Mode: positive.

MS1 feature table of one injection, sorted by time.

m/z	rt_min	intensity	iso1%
614.817	0.33	2.9e4	-
514.880	0.33	2.7e4	-
206.887	0.33	2.5e4	-
666.832	0.33	2.4e4	-
494.816	0.33	2.4e4	-
682.808	0.33	2.3e4	-
200.042	0.33	2.3e4	-
734.821	0.33	2.2e4	-
582.871	0.33	2.1e4	-
750.793	0.33	2.1e4	-
430.917	0.33	2.0e4	-
371.035	0.33	1.9e4	-
326.889	0.33	1.8e4	-
802.809	0.33	1.5e4	-
362.929	0.33	1.5e4	-
106.950	0.33	1.5e4	-
231.991	0.33	1.4e4	-
650.861	0.33	1.3e4	-
480.840	0.33	1.3e4	-
718.846	0.33	1.2e4	-
886.771	0.33	1.1e4	-
630.959	0.33	1.0e4	-
124.922	0.33	8.7e3	-
310.915	0.33	8.7e3	-
396.877	0.33	8.6e3	-
870.799	0.33	8.2e3	-
355.062	0.33	7.8e3	-
575.001	0.33	7.4e3	-
361.001	0.33	6.5e3	-
498.906	0.33	6.3e3	-
336.845	0.33	6.1e3	-
367.967	0.33	6.0e3	-
566.897	0.33	5.8e3	-
646.930	0.33	5.8e3	-
714.923	0.33	4.4e3	-
90.976	0.33	4.3e3	-
634.884	0.33	3.6e3	-
226.952	0.34	2.9e4	-
387.009	0.34	1.5e4	-
197.103	0.34	1.2e4	-
179.092	0.34	7.6e3	-
223.947	0.34	2.5e4	-
239.921	0.34	1.7e4	-
213.077	0.34	1.2e4	-
193.000	0.34	1.2e4	-
201.934	0.34	1.1e4	-
165.988	0.34	1.1e4	-
228.038	0.34	7.1e3	-
291.938	0.34	3.6e3	-
180.904	0.35	1.1e4	-
196.878	0.35	8.6e3	-
164.930	0.35	7.5e3	-
177.024	0.35	7.2e3	-
156.078	0.35	2.8e4	-
194.139	0.35	2.2e4	-
158.092	0.35	2.1e4	-
110.071	0.35	2.0e4	-
169.987	0.35	1.6e4	-
169.058	0.35	9.5e3	-
151.048	0.35	8.0e3	-
185.960	0.35	7.9e3	-
333.183	0.35	6.2e3	-
353.056	0.35	5.8e3	-
348.964	0.35	5.2e3	-
157.108	0.35	4.2e3	-
162.957	0.35	4.0e3	-
155.044	0.35	3.7e3	-
229.982	0.35	3.6e3	-
283.020	0.36	1.7e4	-
205.068	0.36	1.1e4	-
291.133	0.36	1.0e4	-
147.076	0.36	8.6e3	-
192.025	0.36	8.6e3	-
304.163	0.36	6.6e3	-
152.033	0.36	6.5e3	-
305.005	0.36	5.6e3	-
316.995	0.36	5.5e3	-
320.978	0.36	5.4e3	-
332.988	0.36	4.4e3	-
333.178	0.36	3.8e3	-
349.943	0.36	3.7e3	-
148.060	0.36	3.1e4	-
84.044	0.36	1.1e4	-
159.077	0.36	8.8e3	-
241.032	0.36	8.5e3	-
126.022	0.36	7.6e3	-
221.187	0.36	6.7e3	-
102.056	0.36	4.6e3	-
298.995	0.36	4.5e3	-
489.121	0.36	3.8e3	-
324.052	0.37	3.9e3	-
214.091	0.37	2.8e4	-
287.246	0.37	2.1e4	-
113.000	0.37	1.8e4	-
114.067	0.37	8.0e3	-
190.109	0.37	5.8e3	-
136.048	0.37	4.4e3	-
90.055	0.38	3.2e4	-
465.055	0.38	2.6e4	-
146.117	0.38	2.0e4	-
332.098	0.38	1.4e4	-
298.055	0.38	1.0e4	-
487.036	0.38	7.7e3	-
471.064	0.38	7.3e3	-
292.108	0.38	5.7e3	-
689.220	0.38	3.1e4	21
102.091	0.38	1.4e4	-
705.192	0.38	1.1e4	-
274.093	0.38	9.7e3	-
527.164	0.38	5.4e3	22
329.197	0.38	4.5e3	-
467.056	0.38	3.5e3	-
517.268	0.39	3.0e4	22
247.044	0.39	2.6e4	6
259.137	0.39	1.1e4	-
361.227	0.39	1.1e4	-
851.274	0.39	7.5e3	33
542.375	0.39	6.5e3	28
382.209	0.39	5.4e3	-
276.123	0.39	5.4e3	-
343.209	0.39	5.0e3	-
247.202	0.39	4.9e3	-
539.251	0.39	4.7e3	-
363.190	0.39	4.6e3	-
228.978	0.39	3.7e3	-
263.018	0.39	3.6e3	-
461.278	0.40	3.2e4	19
348.073	0.40	1.4e4	10
112.050	0.40	1.2e4	-
125.070	0.40	1.0e4	-
345.215	0.40	9.8e3	23
188.128	0.40	9.4e3	17
346.043	0.40	8.2e3	-
231.141	0.40	6.3e3	29
484.121	0.40	5.5e3	-
299.087	0.40	5.4e3	-
314.085	0.40	5.3e3	-
272.173	0.40	4.6e3	-
228.081	0.40	4.0e3	-
362.015	0.40	3.8e3	-
483.257	0.40	3.8e3	-
430.238	0.40	3.6e3	-
277.103	0.40	1.8e4	-
192.161	0.40	8.5e3	-
375.227	0.40	3.7e3	-
146.028	0.41	5.1e3	-
192.031	0.41	3.9e3	-
147.114	0.41	3.7e3	-
136.932	0.42	1.5e4	-
262.133	0.42	3.9e3	-
161.981	0.42	5.9e3	14
172.957	0.43	5.0e3	-
265.026	0.43	1.3e4	8
130.527	0.43	4.7e3	-
236.073	0.44	1.6e4	-
218.154	0.44	6.7e3	-
193.931	0.44	5.6e3	-
169.037	0.44	3.7e3	-
223.965	0.44	3.6e3	-
194.142	0.45	5.7e3	-
139.531	0.45	3.8e3	-
185.116	0.45	3.7e3	-
270.955	0.47	3.8e3	-
195.969	0.48	1.4e4	-
218.983	0.48	9.2e3	-
123.040	0.49	4.4e3	-
151.037	0.49	3.9e3	-
159.968	0.51	5.1e3	-
160.988	0.51	3.8e3	-
88.954	0.52	2.1e4	-
273.957	0.52	1.2e4	-
77.039	0.52	1.1e4	-
131.087	0.52	1.1e4	-
88.023	0.52	1.0e4	-
231.909	0.52	6.5e3	-
375.213	0.52	4.1e3	-
277.103	0.53	1.7e4	-
202.038	0.53	9.9e3	-
125.071	0.53	9.7e3	-
160.134	0.53	6.2e3	10
167.013	0.53	5.9e3	-
152.056	0.53	4.9e3	-
118.086	0.53	5.3e3	-
196.985	0.53	5.2e3	-
247.041	0.53	5.0e3	-
259.134	0.54	1.6e4	23
282.050	0.54	8.2e3	-
186.112	0.54	8.1e3	-
434.116	0.54	4.3e3	-
327.067	0.54	4.3e3	-
112.050	0.54	2.2e4	-
266.073	0.54	1.7e4	-
113.034	0.54	1.6e4	-
517.263	0.54	6.8e3	-
484.116	0.54	4.0e3	-
203.047	0.55	1.0e4	-
262.130	0.55	1.0e4	-
324.060	0.55	8.3e3	-
192.160	0.55	8.0e3	-
361.182	0.55	5.6e3	-
215.094	0.55	5.4e3	-
316.990	0.55	3.8e3	-
113.964	0.55	2.5e4	5
188.024	0.55	2.1e4	-
237.027	0.55	1.9e4	-
170.012	0.55	1.9e4	-
152.003	0.55	1.8e4	-
201.007	0.55	1.6e4	-
226.961	0.55	1.5e4	-
265.023	0.55	1.3e4	-
110.975	0.55	1.3e4	-
136.025	0.55	1.0e4	-
309.048	0.55	8.7e3	9
297.014	0.55	8.5e3	-
119.019	0.55	7.4e3	-
234.028	0.55	5.5e3	-
183.008	0.55	4.8e3	-
154.035	0.55	4.4e3	-
206.031	0.55	4.1e3	-
174.003	0.55	3.7e3	-
160.019	0.55	3.6e3	-
315.024	0.55	3.6e3	-
346.997	0.56	1.4e4	-
252.988	0.56	7.0e3	-
393.002	0.56	5.6e3	-
139.018	0.56	5.0e3	-
167.509	0.56	4.9e3	-
191.982	0.56	4.4e3	-
158.505	0.56	5.8e3	-
261.057	0.57	1.8e4	-
134.117	0.57	8.4e3	-
302.969	0.57	8.2e3	-
461.271	0.58	1.2e4	17
231.138	0.58	1.1e4	22
360.221	0.58	5.7e3	-
258.946	0.59	5.0e3	-
295.067	0.59	7.3e3	-
324.047	0.59	6.7e3	-
308.089	0.59	3.7e3	-
137.320	0.60	2.8e4	-
193.002	0.60	1.2e4	-
205.021	0.60	1.1e4	24
272.967	0.60	9.1e3	-
357.036	0.60	5.8e3	23
408.999	0.60	3.7e3	-
237.989	0.60	1.2e4	-
117.519	0.60	6.3e3	-
374.029	0.60	5.2e3	-
239.006	0.60	4.4e3	-
108.514	0.60	4.3e3	-
367.019	0.62	6.0e3	15
229.155	0.63	6.5e3	-
321.012	0.63	3.8e3	-
229.152	0.64	6.5e3	-
145.514	0.64	1.3e4	-
287.979	0.64	8.4e3	-
189.006	0.64	7.4e3	-
279.092	0.64	6.6e3	-
520.977	0.64	6.1e3	-
308.027	0.64	4.8e3	-
256.030	0.64	4.3e3	-
314.935	0.64	3.8e3	-
274.043	0.64	3.8e3	-
238.968	0.64	3.6e3	-
276.987	0.65	2.6e4	-
290.019	0.65	2.5e4	8
230.983	0.65	2.5e4	-
132.077	0.65	1.9e4	-
136.508	0.65	1.7e4	-
326.995	0.65	1.6e4	8
272.007	0.65	1.6e4	-
460.956	0.65	1.4e4	14
328.954	0.65	1.1e4	-
407.030	0.65	9.8e3	-
444.985	0.65	9.4e3	14
261.008	0.65	8.6e3	21
319.006	0.65	5.8e3	31
113.505	0.65	5.6e3	-
179.999	0.65	5.4e3	-
441.981	0.65	4.8e3	36
405.000	0.65	4.6e3	19
438.978	0.65	4.6e3	-
652.983	0.65	4.6e3	24
201.957	0.65	4.6e3	-
558.925	0.65	4.2e3	15
294.101	0.65	3.7e3	-
127.502	0.65	3.5e3	-
222.992	0.65	5.3e3	-
404.993	0.65	4.2e3	21
248.991	0.65	4.2e3	-
282.119	0.66	5.7e3	-
289.525	0.66	3.6e3	-
360.024	0.67	5.3e3	-
383.014	0.67	7.9e3	12
158.154	0.68	4.7e3	12
236.995	0.68	1.9e4	-
130.050	0.68	1.6e4	-
136.062	0.68	1.4e4	-
202.518	0.68	3.7e3	-
290.135	0.69	5.7e3	15
250.093	0.69	5.1e3	-
223.032	0.70	5.5e3	-
194.156	0.70	4.4e3	-
241.156	0.70	3.7e3	-
248.149	0.71	8.9e3	-
182.985	0.76	3.6e3	-
255.945	0.76	5.0e3	-
141.959	0.77	2.6e4	-
203.035	0.77	4.7e3	-
206.048	0.78	4.2e3	-
218.980	0.79	4.2e3	-
118.122	0.80	5.4e3	-
318.166	0.81	7.1e3	17
380.994	0.82	4.1e3	-
171.534	0.82	1.5e4	13
181.025	0.82	5.9e3	-
192.007	0.82	5.3e3	-
203.007	0.83	1.2e4	-
313.051	0.83	9.1e3	-
364.066	0.83	7.2e3	-
261.057	0.83	2.9e4	8
113.034	0.83	1.8e4	-
162.530	0.83	1.0e4	15
264.051	0.83	4.9e3	27
196.987	0.83	4.6e3	-
210.019	0.83	4.0e3	-
346.018	0.84	5.8e3	-
269.160	0.84	5.1e3	22
264.048	0.84	4.3e3	-
347.038	0.84	5.3e3	-
464.098	0.86	6.2e3	22
91.054	0.86	2.9e4	6
95.049	0.86	2.9e4	5
204.062	0.86	9.9e3	-
283.024	0.86	8.6e3	10
118.065	0.86	7.9e3	-
121.064	0.86	6.8e3	-
250.057	0.86	3.7e3	-
266.033	0.87	2.9e4	-
317.997	0.87	6.8e3	15
401.101	0.87	6.1e3	-
220.026	0.87	4.6e3	-
349.984	0.87	4.1e3	-
348.162	0.87	5.9e3	24
326.181	0.88	1.0e4	18
236.073	0.90	1.5e4	-
189.007	0.91	1.4e4	8
344.058	0.91	4.4e3	-
272.960	0.91	3.9e3	-
360.025	0.91	3.6e3	-
322.076	0.92	4.2e3	-
132.102	0.92	1.3e4	9
216.053	0.92	1.3e4	-
86.096	0.92	1.2e4	-
248.149	0.94	1.0e4	15
255.942	0.95	5.3e3	-
255.945	0.95	5.9e3	-
118.123	0.96	4.1e3	-
257.975	0.96	4.0e3	-
176.037	0.97	8.2e3	-
86.097	1.00	2.6e4	6
319.153	1.00	8.6e3	15
234.065	1.00	7.5e3	-
399.110	1.00	6.0e3	-
233.046	1.00	5.8e3	-
275.094	1.00	5.3e3	-
268.020	1.00	3.9e3	-
347.149	1.00	1.3e4	-
301.144	1.00	1.3e4	-
432.238	1.00	1.0e4	17
470.185	1.00	7.6e3	17
300.005	1.00	6.6e3	-
275.090	1.00	5.9e3	-
327.057	1.00	4.8e3	-
364.138	1.00	4.1e3	-
200.077	1.01	6.1e3	-
241.981	1.02	3.2e4	-
88.953	1.02	2.2e4	-
198.942	1.02	1.3e4	16
77.039	1.02	1.2e4	-
88.022	1.02	8.8e3	-
220.876	1.02	8.7e3	-
151.035	1.02	8.2e3	-
350.836	1.02	7.4e3	-
259.994	1.02	7.1e3	-
91.054	1.02	6.0e3	-
651.105	1.03	4.5e3	-
318.068	1.03	3.7e3	39
613.158	1.04	1.6e4	22
484.116	1.04	9.0e3	17
337.043	1.04	3.6e3	40
326.057	1.04	3.0e4	25
327.054	1.04	5.7e3	18
130.967	1.06	1.2e4	-
218.974	1.07	3.7e3	-
165.047	1.09	5.4e3	-
218.977	1.09	3.6e3	-
255.945	1.10	6.4e3	-
189.007	1.10	4.7e3	-
182.985	1.13	3.6e3	-
